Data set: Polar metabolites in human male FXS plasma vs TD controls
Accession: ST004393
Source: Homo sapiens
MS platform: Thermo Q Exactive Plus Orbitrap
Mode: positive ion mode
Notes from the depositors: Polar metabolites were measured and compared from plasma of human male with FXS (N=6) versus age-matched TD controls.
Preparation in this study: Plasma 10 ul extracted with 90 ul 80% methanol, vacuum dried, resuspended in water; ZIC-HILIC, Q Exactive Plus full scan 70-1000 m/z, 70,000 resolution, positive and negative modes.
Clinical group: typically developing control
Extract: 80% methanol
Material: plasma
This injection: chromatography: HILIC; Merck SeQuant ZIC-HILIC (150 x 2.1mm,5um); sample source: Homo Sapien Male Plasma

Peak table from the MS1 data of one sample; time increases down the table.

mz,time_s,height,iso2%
269.100,517,1.4e5,-
175.071,518,2.3e5,-
180.044,518,2.2e5,-
112.051,518,1.3e5,-
76.040,519,3.9e5,-
908.671,519,1.7e5,-
205.118,519,1.5e5,-
91.029,519,1.4e5,-
153.077,521,3.5e5,-
292.114,521,2.0e5,-
249.108,521,1.3e5,-
685.047,522,3.0e5,-
687.045,522,2.3e5,-
959.271,522,2.2e5,-
689.044,522,1.7e5,-
709.093,522,1.5e5,-
173.092,522,8.4e4,-
959.491,524,2.5e5,-
952.323,524,2.4e5,-
952.376,524,1.5e5,-
177.087,524,1.4e5,-
111.044,524,1.0e5,-
167.154,524,7.7e4,-
464.108,525,2.6e5,-
959.046,525,2.6e5,-
857.191,525,1.9e5,-
908.833,526,4.6e5,-
909.046,526,2.6e5,-
312.077,526,1.3e5,-
362.113,528,6.2e5,-
671.059,528,4.3e5,75
347.017,528,3.9e5,-
966.494,528,3.7e5,-
915.733,528,3.2e5,-
908.943,528,2.4e5,-
633.103,528,2.3e5,-
863.645,528,2.1e5,-
222.116,528,1.5e5,-
492.151,528,1.5e5,-
79.263,528,1.2e5,-
